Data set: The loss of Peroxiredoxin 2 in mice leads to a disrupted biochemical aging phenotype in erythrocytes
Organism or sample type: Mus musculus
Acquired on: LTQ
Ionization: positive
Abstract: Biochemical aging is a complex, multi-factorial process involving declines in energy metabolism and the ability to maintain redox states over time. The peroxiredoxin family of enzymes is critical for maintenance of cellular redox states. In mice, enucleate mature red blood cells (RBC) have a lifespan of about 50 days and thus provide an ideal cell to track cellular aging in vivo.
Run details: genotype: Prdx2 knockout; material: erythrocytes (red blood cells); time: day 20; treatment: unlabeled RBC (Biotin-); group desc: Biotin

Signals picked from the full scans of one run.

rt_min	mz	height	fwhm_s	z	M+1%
6.15	886.7	3.2e4	4	-	-
6.15	467.2	3.1e4	5	-	-
6.15	449.2	2.5e4	3	-	-
6.15	567.9	2.3e4	2	-	-
6.15	482.5	2.0e4	3	-	-
6.15	882.5	2.0e4	2	-	-
6.15	340.7	1.8e4	7	-	-
6.15	310.1	1.6e4	7	-	-
6.15	928.6	1.5e4	5	-	-
6.15	633.1	1.4e4	3	-	-
6.16	593.5	4.9e4	3	-	-
6.16	400.2	4.8e4	3	-	-
6.16	405.4	3.1e4	4	-	-
6.16	404.4	3.0e4	3	-	-
6.16	523.9	3.0e4	3	-	-
6.16	777.3	2.9e4	5	-	-
6.16	468.3	2.7e4	3	-	-
6.16	403.5	2.6e4	3	-	-
6.16	320.2	2.4e4	7	-	-
6.16	860.4	2.2e4	3	-	-
6.16	383.2	2.2e4	3	-	-
6.16	634.6	2.0e4	6	-	-
6.16	292.2	1.9e4	4	-	-
6.17	407.5	8.3e4	6	-	-
6.17	312.3	6.4e4	2	-	-
6.17	425.3	5.2e4	4	-	-
6.17	282.9	4.7e4	6	-	-
6.17	746.5	4.5e4	8	-	-
6.17	226.2	3.9e4	8	-	-
6.17	509.4	3.5e4	3	-	-
6.17	361.4	3.5e4	3	-	-
6.17	100.2	3.5e4	41	-	-
6.17	508.2	3.3e4	5	-	-
6.17	511.7	3.2e4	2	-	-
6.17	313.2	3.0e4	3	-	-
6.17	270.1	3.0e4	4	-	-
6.17	752.4	2.9e4	4	-	-
6.17	776.4	2.7e4	11	-	-
6.17	376.2	2.7e4	3	-	-
6.17	489.5	2.6e4	3	-	-
6.17	838.2	2.5e4	3	1	76
6.17	331.6	2.4e4	8	-	-
6.17	914.5	2.3e4	5	-	-
6.17	357.2	2.3e4	10	-	-
6.17	264.1	2.2e4	13	-	-
6.17	577.5	2.1e4	6	-	-
6.17	611.0	2.1e4	4	-	-
6.17	732.5	1.9e4	4	-	-
6.17	363.1	1.8e4	5	-	-
6.17	244.2	1.7e4	4	-	-
6.17	434.5	8.7e4	3	-	-
6.17	787.9	7.8e4	3	-	-
6.17	179.1	7.5e4	12	-	-
6.17	304.7	6.5e4	5	-	-
6.17	414.1	5.7e4	4	-	-
6.17	278.2	4.9e4	16	-	-
6.17	436.4	4.6e4	4	-	-
6.17	586.2	4.5e4	2	-	-
6.17	268.2	4.2e4	13	-	-
6.17	236.0	3.7e4	3	-	-
6.17	754.1	3.4e4	4	-	-
6.17	843.2	2.9e4	9	-	-
6.17	293.2	2.8e4	5	-	-
6.17	262.0	2.5e4	24	-	-
6.17	554.2	2.4e4	3	-	-
6.17	872.0	2.4e4	7	-	-
6.17	540.3	2.3e4	5	-	-
6.17	448.3	2.2e4	5	-	-
6.17	537.7	1.9e4	5	-	-
6.17	735.3	1.8e4	2	-	-
6.17	648.8	1.8e4	3	-	-
6.17	575.6	1.8e4	6	-	-
6.17	237.0	1.7e4	5	-	-
6.17	373.3	1.7e4	4	-	-
6.17	722.3	1.6e4	13	-	-
6.18	571.6	5.7e4	2	-	-
6.18	549.4	5.1e4	2	-	-
6.18	888.4	5.1e4	8	-	-
6.18	362.1	3.8e4	3	-	-
6.18	723.2	3.1e4	6	-	-
6.18	470.2	3.0e4	9	-	-
6.18	367.3	2.8e4	7	-	-
6.18	273.1	2.8e4	6	-	-
6.18	531.6	2.4e4	2	-	-
6.18	241.1	2.4e4	25	-	-
6.18	690.3	2.3e4	6	-	-
6.18	721.8	2.3e4	4	-	-
6.18	585.2	2.3e4	4	-	-
6.18	705.3	1.8e4	4	-	-
6.18	663.6	1.7e4	11	-	-
6.18	606.1	1.7e4	3	-	-
6.18	929.7	1.6e4	3	-	-
6.18	565.5	1.5e4	4	-	-
6.18	661.9	1.3e4	4	-	-
6.18	688.0	1.3e4	2	-	-
6.19	766.4	4.9e4	4	-	-
6.19	212.1	4.6e4	20	-	-
6.19	387.1	3.2e4	4	-	-
6.19	700.7	3.2e4	5	-	-
6.19	286.2	3.0e4	4	-	-
6.19	429.1	2.8e4	11	-	-
6.19	267.1	2.5e4	23	-	-
6.19	250.1	2.5e4	10	-	-
6.19	875.6	2.3e4	3	-	-
6.19	644.2	2.1e4	4	-	-
6.19	288.1	2.1e4	21	-	-
6.19	536.2	1.7e4	11	-	-
6.19	772.0	1.7e4	3	-	-
6.19	925.5	1.6e4	3	-	-
6.19	522.9	1.5e4	5	-	-
6.19	702.5	1.5e4	2	-	-
6.19	518.1	1.5e4	4	-	-
6.19	712.6	1.3e4	2	-	-
6.19	401.4	8.5e4	4	1	35
6.19	527.2	5.5e4	6	-	-
6.19	406.4	4.3e4	6	-	-
6.19	739.8	3.2e4	4	-	-
6.19	233.0	3.1e4	7	-	-
6.19	446.3	2.8e4	9	-	-
6.19	781.8	2.8e4	3	-	-
6.19	364.4	2.8e4	4	-	-
6.19	551.9	2.5e4	4	1	40
6.19	726.4	2.3e4	3	-	-
6.19	582.8	2.3e4	4	-	-
6.19	383.4	2.3e4	7	-	-
6.19	822.6	2.2e4	6	-	-
6.19	916.5	2.2e4	3	-	-
6.19	750.1	2.2e4	4	-	-
6.19	368.4	2.1e4	13	-	-
6.19	903.6	2.0e4	11	-	-
6.19	882.2	1.6e4	4	-	-
6.20	748.5	4.7e4	4	-	-
6.20	297.1	3.8e4	11	-	-
6.20	560.8	3.2e4	4	-	-
6.20	844.2	3.1e4	6	1	51
6.20	861.2	2.6e4	4	-	-
6.20	700.2	2.6e4	6	-	-
6.20	450.7	2.4e4	5	-	-
6.20	961.2	2.3e4	4	-	-
6.20	444.5	2.2e4	3	-	-
6.20	291.1	2.2e4	6	-	-
6.20	530.8	2.0e4	6	-	-
6.20	344.1	2.0e4	11	-	-
6.20	685.6	1.7e4	3	-	-
6.20	481.3	1.5e4	6	-	-
6.20	365.2	1.4e4	4	-	-
6.20	683.7	1.3e4	3	-	-
6.21	338.2	7.3e4	3	-	-
6.21	439.3	5.1e4	4	-	-
6.21	330.8	5.1e4	11	-	-
6.21	839.8	4.7e4	2	-	-
6.21	507.3	4.0e4	4	-	-
6.21	783.8	3.8e4	4	-	-
6.21	328.1	3.5e4	3	-	-
6.21	227.1	3.2e4	15	-	-
6.21	240.1	3.1e4	10	-	-
6.21	701.6	3.0e4	4	-	-
6.21	476.3	2.7e4	7	-	-
6.21	277.0	2.1e4	3	-	-
6.21	730.3	1.9e4	3	-	-
6.21	516.5	1.7e4	3	-	-
6.21	684.9	1.6e4	5	-	-
6.21	689.5	5.3e4	4	-	-
6.21	800.7	5.0e4	6	-	-
6.21	323.2	3.7e4	12	-	-
6.21	334.4	3.7e4	2	-	-
6.21	671.5	3.6e4	4	1	69
6.21	506.3	3.4e4	7	-	-
6.21	756.5	3.4e4	6	-	-
6.21	384.3	3.3e4	11	-	-
6.21	282.2	3.2e4	6	-	-
6.21	377.2	3.2e4	12	-	-
6.21	879.1	3.2e4	4	-	-
6.21	221.0	3.1e4	6	-	-
6.21	821.1	3.0e4	5	-	-
6.21	316.9	2.6e4	9	-	-
6.21	733.6	2.4e4	5	1	45
6.21	720.6	2.4e4	7	-	-
6.21	556.5	2.3e4	3	-	-
6.21	691.5	2.0e4	5	-	-
6.21	714.1	1.9e4	7	-	-
6.21	563.2	1.9e4	4	-	-
6.22	307.0	9.0e4	13	-	-
6.22	382.0	4.5e4	8	-	-
6.22	872.5	3.4e4	2	-	-
6.22	305.7	3.0e4	9	-	-
6.22	482.0	3.0e4	6	-	-
6.22	799.6	2.9e4	4	-	-
6.22	542.3	2.6e4	12	-	-
6.22	572.1	2.4e4	3	-	-
6.22	464.0	2.4e4	5	-	-
6.22	141.1	1.3e4	6	-	-
6.22	760.4	1.3e4	2	-	-
6.23	505.3	4.6e4	5	-	-
6.23	222.3	4.5e4	9	-	-
6.23	301.1	4.5e4	10	-	-
6.23	188.0	3.4e4	27	-	-
6.23	517.2	2.6e4	5	-	-
6.23	378.4	2.4e4	4	-	-
6.23	889.4	1.9e4	7	-	-
